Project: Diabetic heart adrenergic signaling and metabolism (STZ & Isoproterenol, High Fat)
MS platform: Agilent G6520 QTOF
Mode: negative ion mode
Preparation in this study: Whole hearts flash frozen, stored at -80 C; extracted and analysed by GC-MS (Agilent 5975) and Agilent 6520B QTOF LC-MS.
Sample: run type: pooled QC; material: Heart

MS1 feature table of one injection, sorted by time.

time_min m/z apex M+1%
0.14 683.564 8.2e2 -
0.16 681.556 9.7e2 -
0.21 629.517 1.7e3 -
0.21 848.536 1.5e3 -
0.21 834.570 9.8e2 -
0.27 845.593 1.2e3 -
0.36 834.563 8.7e2 -
0.44 683.547 8.6e2 -
0.46 847.575 2.0e3 -
0.46 678.471 9.2e2 -
0.49 679.479 9.5e2 -
0.54 232.913 9.4e2 -
0.56 700.507 1.0e3 -
0.59 727.522 1.5e3 -
0.59 331.254 1.1e3 -
0.62 845.609 8.5e2 -
0.67 848.515 1.6e3 -
0.72 309.211 1.2e3 -
0.72 624.534 8.9e2 -
0.74 821.560 1.1e3 -
0.74 834.565 1.0e3 -
0.74 668.552 1.0e3 -
0.77 850.474 1.0e3 -
0.79 233.034 8.6e2 -
0.81 806.559 9.7e2 -
0.82 232.914 1.1e3 -
0.82 788.511 1.0e3 -
0.85 849.498 9.4e2 -
0.85 465.117 9.2e2 -
0.87 256.225 1.6e3 -
0.87 679.480 9.1e2 -
0.95 848.498 2.3e3 -
0.95 763.492 8.4e2 -
0.97 289.049 1.0e3 -
1.00 624.539 1.0e3 55
1.00 198.943 9.1e2 -
1.02 443.115 2.3e3 -
1.02 683.555 9.0e2 -
1.04 679.490 9.8e2 -
1.04 309.207 9.1e2 -
1.05 749.510 1.4e3 -
1.05 391.274 1.1e3 28
1.05 325.019 9.3e2 -
1.07 285.087 1.2e3 -
1.07 257.913 8.4e2 -
1.09 316.867 8.5e2 -
1.19 603.494 2.8e3 -
1.20 750.520 1.2e3 -
1.20 821.573 9.9e2 -
1.24 444.119 8.2e2 -
1.30 248.963 1.2e3 -
1.34 794.534 9.2e2 -
1.35 285.088 1.3e3 -
1.35 197.801 8.9e2 -
1.39 465.118 9.1e2 -
1.40 331.254 1.3e3 -
1.40 465.110 1.2e3 -
1.40 146.021 9.7e2 -
1.44 752.514 1.0e3 -
1.45 247.035 1.4e3 -
1.48 284.256 8.7e2 -
1.50 271.092 1.0e3 -
1.53 793.527 2.5e3 -
1.53 630.508 1.2e3 45
1.55 618.564 1.5e3 50
1.55 624.537 1.3e3 35
1.55 289.048 9.9e2 -
1.55 727.524 9.9e2 -
1.57 564.518 2.9e3 44
1.57 590.531 2.0e3 43
1.58 848.482 3.3e3 51
1.58 671.246 2.5e3 46
1.58 211.070 1.8e3 -
1.60 256.228 1.4e3 -
1.60 794.543 9.9e2 -
1.62 519.093 1.3e3 28
1.62 670.563 1.3e3 43
1.62 700.527 1.0e3 -
1.62 136.884 1.0e3 -
1.63 812.495 1.6e3 54
1.65 339.022 1.6e3 -
1.65 246.890 1.0e3 -
1.65 474.211 8.9e2 -
1.65 502.239 8.5e2 -
1.67 275.096 1.2e3 -
1.67 215.025 1.1e3 -
1.67 329.081 1.1e3 -
1.67 204.904 1.1e3 -
1.67 402.123 1.0e3 -
1.67 174.051 8.6e2 -
1.68 345.078 4.0e3 23
1.68 325.011 2.9e3 21
1.68 274.042 2.9e3 19
1.68 388.120 1.6e3 -
1.68 233.033 1.2e3 -
1.68 138.935 1.1e3 -
1.68 331.093 1.1e3 -
1.68 288.057 1.0e3 -
1.68 341.019 9.2e2 -
1.68 390.121 9.0e2 -
1.68 317.082 8.8e2 -
1.70 247.032 4.0e3 12
1.70 188.931 2.4e3 -
1.70 286.898 1.5e3 -
1.70 208.926 1.3e3 -
1.70 472.229 8.7e2 -
1.72 232.915 3.5e3 13
1.72 176.037 1.7e3 -
1.72 487.260 1.2e3 -
1.73 198.886 1.0e3 -
1.73 389.115 9.5e2 -
1.73 198.947 8.9e2 -
1.73 180.923 8.5e2 -
1.77 141.010 2.9e3 -
1.77 116.960 1.7e3 -
1.78 355.100 2.3e3 -
1.78 197.799 2.1e3 -
1.78 195.802 1.4e3 -
1.78 812.497 9.9e2 -
1.78 874.506 9.1e2 52
1.78 199.796 8.5e2 -
1.80 845.644 8.7e2 -
1.82 440.243 1.5e3 -
1.82 793.522 1.4e3 -
1.82 465.173 1.2e3 -
1.82 623.298 9.6e2 -
1.82 160.834 8.7e2 -
1.83 315.088 2.7e3 -
1.83 547.283 1.8e3 44
1.83 701.477 1.5e3 -
1.83 357.098 9.5e2 -
1.83 621.291 9.2e2 -
1.85 484.234 9.5e2 -
1.87 455.203 1.4e3 -
1.87 515.222 1.3e3 -
1.87 573.293 1.1e3 -
1.87 447.256 1.1e3 -
1.87 607.330 1.1e3 -
1.87 497.224 1.0e3 -
1.88 603.492 2.4e3 -
1.88 431.204 2.2e3 -
1.88 521.261 2.1e3 -
1.88 467.191 1.9e3 -
1.88 508.242 1.9e3 -
1.88 469.217 1.6e3 -
1.88 465.291 1.6e3 -
1.88 662.276 1.4e3 -
1.88 681.547 1.2e3 -
1.88 471.223 9.8e2 -
1.88 429.184 9.2e2 -
1.88 681.300 8.9e2 -
1.90 549.291 2.7e3 -
1.90 152.989 2.0e3 -
1.90 533.277 1.8e3 -
1.90 601.309 1.7e3 -
1.90 491.217 1.6e3 -
1.90 568.322 1.5e3 -
1.90 523.272 1.4e3 -
1.90 355.107 1.4e3 -
1.90 593.324 1.3e3 -
1.90 540.307 1.3e3 -
1.90 460.238 1.2e3 -
1.90 468.231 1.2e3 -
1.90 588.264 9.9e2 -
1.90 564.293 8.5e2 -
1.92 457.222 4.5e3 31
1.92 513.213 3.4e3 -
1.92 528.290 3.0e3 -
1.92 507.239 2.8e3 -
1.92 630.513 2.2e3 -
1.92 419.264 1.9e3 -
1.92 506.305 1.8e3 -
1.92 493.209 1.8e3 -
1.92 574.296 1.7e3 -
1.92 460.245 1.7e3 -
1.92 603.942 1.5e3 -
1.92 621.301 1.4e3 -
1.92 298.256 1.2e3 -
1.92 604.487 1.1e3 -
1.92 612.287 1.0e3 -
1.92 180.010 1.0e3 -
1.92 788.514 8.6e2 -
1.93 566.306 4.4e3 44
1.93 581.940 3.5e3 -
1.93 507.233 2.7e3 -
1.93 517.208 2.3e3 -
1.93 550.294 2.0e3 -
1.93 494.299 2.0e3 -
1.93 493.203 2.0e3 -
1.93 508.318 1.9e3 -
1.93 653.285 1.8e3 43
1.93 519.247 1.7e3 -
1.93 560.313 1.5e3 -
1.93 596.286 1.5e3 50
1.93 563.286 1.1e3 -
1.93 590.287 9.9e2 -
1.93 658.544 9.8e2 -
1.93 449.267 8.8e2 -
1.93 117.037 8.4e2 -
1.95 242.167 3.8e3 -
